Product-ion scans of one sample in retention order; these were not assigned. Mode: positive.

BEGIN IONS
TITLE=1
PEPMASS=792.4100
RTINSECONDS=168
119.0869 5
133.0632 2
177.0901 11
261.1178 2
353.1717 2
353.1952 1
373.1713 2
447.2132 9
489.2176 1
507.2424 12
581.2902 2
618.4638 2
623.2917 3
641.3111 24
732.3882 2
775.3798 17
775.4125 8
792.4102 100
END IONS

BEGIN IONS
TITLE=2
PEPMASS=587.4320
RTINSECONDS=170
59.0643 6
104.1071 4
237.2147 3
254.2112 4
264.2549 2
279.2350 14
280.2352 19
467.2024 3
526.2643 6
527.2798 2
534.4471 19
551.4278 7
552.4576 18
552.4706 8
570.3518 10
570.4759 21
570.5008 9
587.4233 100
END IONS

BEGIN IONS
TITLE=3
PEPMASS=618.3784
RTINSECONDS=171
88.1130 24
119.0856 1
337.2330 4
338.2372 4
339.2557 3
340.2584 4
397.1989 1
531.2758 7
560.3563 2
616.4232 1
618.3745 100
END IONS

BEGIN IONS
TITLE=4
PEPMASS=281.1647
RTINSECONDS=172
65.0439 3
81.0693 2
95.0856 2
121.0259 4
122.0332 5
123.0320 5
149.0228 54
150.0260 94
151.0277 100
206.0892 10
207.0934 20
263.2419 5
281.1639 31
END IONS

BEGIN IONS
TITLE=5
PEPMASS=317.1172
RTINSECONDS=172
55.0555 1
57.0744 4
59.0639 1
69.0700 2
83.0845 4
98.9768 3
123.0774 4
133.0990 2
165.1665 1
175.1553 1
239.0979 5
253.2427 1
256.9642 16
263.2371 13
281.2458 34
282.2540 13
299.2568 13
317.1143 100
END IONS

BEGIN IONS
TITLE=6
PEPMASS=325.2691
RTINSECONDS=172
59.0656 17
88.1092 42
88.1149 64
137.1017 18
149.0182 37
150.0253 18
223.1051 23
224.0959 90
275.1759 100
END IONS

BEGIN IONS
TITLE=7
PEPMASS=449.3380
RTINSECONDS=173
59.0625 100
95.0833 7
301.0574 12
413.3295 4
431.3412 15
END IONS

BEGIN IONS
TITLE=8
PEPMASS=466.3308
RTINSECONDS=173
155.0080 1
239.1535 1
294.3136 29
312.3265 12
392.2891 2
392.3107 1
403.3482 2
403.3693 1
413.3370 2
423.2845 1
431.3561 1
448.3156 10
449.3716 2
466.3289 100
END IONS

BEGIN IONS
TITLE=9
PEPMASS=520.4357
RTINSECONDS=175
130.0959 4
149.0981 4
149.1314 3
184.0749 8
205.1689 4
223.1664 13
239.1602 5
239.1776 5
251.2062 4
279.2334 10
355.2527 6
391.2935 5
405.3049 8
467.3835 18
485.3904 15
485.4011 4
503.4081 100
520.4333 28
END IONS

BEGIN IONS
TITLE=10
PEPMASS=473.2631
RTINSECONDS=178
59.0630 15
88.1143 6
301.1499 2
415.1628 1
420.3742 2
456.3218 3
473.2648 100
END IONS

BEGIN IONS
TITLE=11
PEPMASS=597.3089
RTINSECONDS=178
59.0627 5
281.2406 7
281.2589 3
299.2583 4
317.2689 9
319.2268 3
455.1374 5
526.4629 2
537.2617 3
544.4855 2
561.4625 2
561.4813 3
562.4875 22
579.4501 2
579.4847 7
579.5120 5
580.4810 4
597.3066 100
END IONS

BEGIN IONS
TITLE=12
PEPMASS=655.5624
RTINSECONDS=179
59.0628 7
444.3555 2
526.1790 3
553.2518 1
581.2264 1
581.2734 1
582.2477 9
620.2986 2
635.4645 1
638.3065 24
655.5557 100
END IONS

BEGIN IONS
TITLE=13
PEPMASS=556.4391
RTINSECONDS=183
133.0836 6
223.0640 8
225.0588 5
251.0921 5
283.0402 4
356.0800 7
357.0647 14
371.0982 8
371.2215 14
372.1009 6
373.0918 26
521.3771 10
521.4032 7
539.2338 11
539.2579 34
539.4001 10
539.4247 5
556.4384 100
END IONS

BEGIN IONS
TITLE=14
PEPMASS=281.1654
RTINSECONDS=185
84.0806 2
93.0337 4
121.0279 7
122.0329 4
123.0309 4
147.1139 2
149.0225 70
150.0258 91
151.0277 100
203.0474 3
205.0876 7
206.0863 10
207.0893 20
239.1631 3
281.1678 45
END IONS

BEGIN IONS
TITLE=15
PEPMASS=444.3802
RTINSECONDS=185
59.0628 25
88.1167 2
163.1451 1
201.1553 1
227.2014 1
302.1501 1
310.2115 9
363.3517 3
363.3679 1
384.2385 3
391.3509 1
409.3677 6
426.3264 1
427.3026 3
427.3773 9
444.3751 100
END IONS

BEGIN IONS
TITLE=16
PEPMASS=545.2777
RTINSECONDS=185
59.0642 3
119.0836 5
144.9427 4
165.0386 3
183.0375 11
229.0004 18
229.0197 2
379.1050 18
411.2326 3
435.1696 100
510.3516 3
543.6901 2
545.2780 73
END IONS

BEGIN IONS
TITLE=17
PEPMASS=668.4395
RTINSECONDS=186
59.0617 10
59.0720 1
71.0642 2
443.2612 5
559.4681 3
608.2813 5
608.3735 1
608.3979 4
651.3322 10
651.3898 3
651.4204 1
651.5195 7
668.4421 100
END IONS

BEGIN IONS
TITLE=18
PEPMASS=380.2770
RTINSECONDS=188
60.0825 3
102.1274 100
149.0219 7
251.0437 3
279.1615 7
279.1903 2
363.2283 2
363.3170 4
380.2720 21
END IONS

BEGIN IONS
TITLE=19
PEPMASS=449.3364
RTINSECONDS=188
59.0628 33
102.1334 1
243.0161 2
315.2223 3
367.2799 29
389.2652 13
389.2933 4
396.3355 2
403.3530 2
414.3472 2
431.3685 3
432.3408 6
449.3367 100
END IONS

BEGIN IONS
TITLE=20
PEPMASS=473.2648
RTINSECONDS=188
59.0635 11
88.1144 2
309.2177 5
413.2603 4
413.2794 3
413.2992 3
420.3836 4
420.4299 4
473.2650 100
END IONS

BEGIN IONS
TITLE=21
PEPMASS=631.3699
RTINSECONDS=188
59.0618 4
101.1061 3
101.1142 1
301.1502 8
571.2339 5
631.3703 100
END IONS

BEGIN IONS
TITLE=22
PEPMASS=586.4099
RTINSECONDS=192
119.0866 16
161.1371 3
189.1673 4
273.2626 7
279.2315 10
289.2579 6
297.2444 7
302.3044 25
439.3487 3
466.2464 3
523.4944 4
533.4905 4
551.3834 3
551.4333 3
551.4854 4
569.3826 100
569.4676 6
569.4867 9
END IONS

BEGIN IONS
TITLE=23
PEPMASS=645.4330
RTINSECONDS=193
301.1398 100
367.2830 15
481.2430 3
585.3928 7
610.4396 3
END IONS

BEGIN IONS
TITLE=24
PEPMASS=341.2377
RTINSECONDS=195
59.0626 4
121.0965 4
152.0606 4
152.0658 3
159.0004 3
165.0591 9
198.1502 4
220.9722 2
228.1088 4
229.0466 11
235.1326 4
240.1160 5
240.9949 4
265.0657 3
281.1570 4
301.1370 13
301.1462 17
323.2250 100
END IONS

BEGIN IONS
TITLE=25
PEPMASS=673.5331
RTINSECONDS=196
329.1853 3
329.2429 92
367.2776 21
389.2707 7
548.0200 2
560.0643 3
591.3562 3
613.3877 3
613.4245 4
613.5087 23
638.4882 3
673.5361 100
END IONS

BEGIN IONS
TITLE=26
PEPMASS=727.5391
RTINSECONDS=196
301.1411 2
309.2102 13
323.2290 11
383.2451 4
443.2666 18
607.4994 17
665.3950 2
667.5140 100
668.5223 4
727.5466 9
END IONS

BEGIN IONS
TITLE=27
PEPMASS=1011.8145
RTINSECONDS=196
309.2084 4
667.4839 6
667.5176 100
668.5162 6
705.4825 4
727.3894 4
727.5417 15
951.6124 10
951.6764 15
951.7075 15
951.7305 2
1011.8258 89
END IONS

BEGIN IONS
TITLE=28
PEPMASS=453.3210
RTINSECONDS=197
59.0648 1
239.1350 2
357.0344 1
418.3892 4
435.3762 9
453.3224 100
END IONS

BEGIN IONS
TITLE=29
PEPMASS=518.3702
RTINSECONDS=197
128.0771 2
159.0647 25
201.1635 4
238.1625 2
239.0804 5
338.1978 2
356.2081 4
381.2992 61
398.2428 1
441.3207 28
458.2557 3
459.2538 22
483.3782 7
500.4206 4
500.4601 6
501.3328 13
518.3687 100
END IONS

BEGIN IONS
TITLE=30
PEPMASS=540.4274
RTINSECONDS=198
149.0963 5
165.0900 8
191.1046 20
207.0955 7
209.1194 5
235.1007 9
251.1993 7
253.1055 30
459.4081 15
481.2099 14
482.2199 11
487.4070 11
505.4176 21
505.4423 5
523.4048 60
523.4467 7
523.4691 6
540.4254 100
END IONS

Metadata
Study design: Untargeted lipidomics compares hepatic lipid profiles of wild type and knockout mice fed a high fat diet for 10 weeks. Each sample pooled liver tissue from three mice of the same group.
This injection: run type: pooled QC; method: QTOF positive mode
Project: Metabolomics Workbench ST000683 - GNPS - Untargeted Lipidomics for hepatic lipid profile wild type versus knockout
